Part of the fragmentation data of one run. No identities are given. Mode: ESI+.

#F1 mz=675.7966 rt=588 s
505.338 69
447.293 69
432.270 87
389.249 73
329.157 73
181.083 64
175.133 91
137.058 71
123.041 64
117.091 100

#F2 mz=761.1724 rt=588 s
761.171 100
758.756 2
758.506 2
758.253 2
197.078 2
137.057 1
123.041 2
117.091 2
115.075 1
99.081 1

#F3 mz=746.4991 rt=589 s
746.496 100
329.156 2
197.078 3
181.082 1
175.133 1
137.058 1
133.086 2
123.042 3
117.090 2
115.074 1

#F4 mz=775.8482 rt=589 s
775.846 100
773.267 2
772.761 2
355.072 4
209.080 2
197.078 2
181.084 2
175.131 2
123.041 2
117.090 3

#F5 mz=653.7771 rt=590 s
653.772 100
505.337 2
447.291 3
389.252 3
329.157 3
175.132 3
137.057 3
123.042 3
117.091 3
115.075 2

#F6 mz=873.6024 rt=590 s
873.602 100
737.504 2
679.461 2
621.416 2
563.375 2
505.338 2
447.292 2
389.253 2
175.133 2
117.091 2

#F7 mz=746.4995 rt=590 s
746.497 100
505.336 1
385.185 1
329.157 2
197.078 2
181.084 1
157.123 1
133.086 1
123.042 3
117.091 3

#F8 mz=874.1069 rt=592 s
874.106 100
872.596 3
824.212 1
679.467 2
621.422 1
563.379 2
505.338 2
447.294 2
389.255 2
117.090 2

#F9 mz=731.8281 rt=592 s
731.824 100
505.329 1
447.290 2
329.160 2
255.121 2
197.078 1
175.134 2
157.122 2
123.042 3
117.091 2

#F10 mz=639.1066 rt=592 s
639.099 100
635.915 3
635.665 5
505.342 3
447.294 3
389.253 3
197.079 3
123.042 3
117.091 4
115.075 3

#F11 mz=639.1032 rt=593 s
639.100 100
635.667 2
447.297 3
389.253 2
237.112 2
209.080 2
197.080 2
175.133 3
123.042 3
117.092 3

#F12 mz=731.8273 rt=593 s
731.825 100
563.378 1
447.290 2
255.121 2
233.175 2
175.134 2
157.123 1
123.043 2
117.092 3
115.075 2

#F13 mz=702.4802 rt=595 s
702.477 100
700.705 3
329.160 3
197.081 2
181.085 2
175.135 2
157.122 2
137.057 3
123.043 3
117.092 2

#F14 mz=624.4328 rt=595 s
624.427 11
622.034 100
558.022 4
540.011 11
477.994 4
475.997 2
455.991 2
415.977 2
413.981 1
393.974 2

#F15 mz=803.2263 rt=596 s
803.226 100
746.506 4
746.165 3
525.354 3
496.333 3
438.290 3
175.135 3
157.124 2
123.042 3
117.092 4

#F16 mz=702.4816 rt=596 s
702.479 100
563.380 2
329.160 2
233.178 1
181.086 2
175.136 2
137.059 2
123.042 3
117.092 3
115.077 1

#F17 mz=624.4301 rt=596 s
624.427 15
622.036 100
558.021 4
541.013 2
540.013 11
477.995 4
476.000 3
455.993 3
393.976 2
331.959 2

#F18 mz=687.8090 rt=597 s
687.803 100
685.577 5
685.441 3
329.163 4
195.102 3
181.086 3
175.134 4
137.058 4
123.043 4
117.092 5

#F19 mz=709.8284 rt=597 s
505.340 79
447.298 81
425.268 62
389.255 100
363.204 74
329.164 66
209.082 59
197.080 59
123.044 80
117.091 83

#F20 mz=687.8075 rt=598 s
687.805 100
685.583 3
685.445 2
329.162 2
237.113 2
175.135 2
137.059 2
123.044 2
117.092 3
115.076 2

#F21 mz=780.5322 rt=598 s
780.530 100
255.125 2
209.080 1
197.081 2
175.135 2
157.124 1
137.059 1
133.088 1
123.044 1
117.093 3

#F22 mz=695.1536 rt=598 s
693.461 100
692.475 75
692.227 72
490.319 47
461.296 42
447.298 46
432.277 51
389.256 73
123.044 41
117.093 64

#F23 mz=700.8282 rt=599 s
698.140 22
697.805 64
697.470 100
697.138 65
447.299 19
329.163 20
197.082 21
137.059 24
123.043 29
117.093 20

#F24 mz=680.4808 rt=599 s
678.946 67
678.695 59
505.341 71
447.295 67
439.280 84
409.273 66
389.260 65
197.081 68
123.043 93
117.092 100

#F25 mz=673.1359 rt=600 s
673.131 100
671.565 4
671.447 13
563.382 2
447.298 3
389.257 2
329.163 3
137.058 3
123.044 2
117.093 3

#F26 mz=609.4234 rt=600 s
609.422 100
447.301 3
389.258 3
255.124 2
237.113 2
209.082 2
197.082 3
181.087 3
123.043 4
117.092 2

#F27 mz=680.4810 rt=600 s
661.452 83
605.385 95
549.325 96
467.316 65
447.299 68
439.286 95
389.257 100
175.135 71
137.059 64
117.093 89

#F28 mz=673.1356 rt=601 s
673.132 100
671.449 6
563.389 2
505.345 2
447.299 2
329.164 2
255.125 2
175.136 2
123.044 2
117.094 2

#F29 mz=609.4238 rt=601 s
609.424 100
563.389 2
505.344 2
447.299 3
389.259 2
380.253 2
255.125 2
181.086 2
137.059 2
123.044 3

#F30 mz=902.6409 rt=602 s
902.640 100
900.970 2
900.636 2
844.245 2
843.906 3
795.557 2
737.513 2
621.432 2
389.255 2
117.094 2

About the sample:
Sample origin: Mus musculus
Instrument: maXis
Preparation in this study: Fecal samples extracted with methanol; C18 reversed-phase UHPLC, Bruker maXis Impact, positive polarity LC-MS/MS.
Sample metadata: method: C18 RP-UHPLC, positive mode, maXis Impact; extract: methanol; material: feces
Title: SEED Mouse Fecal
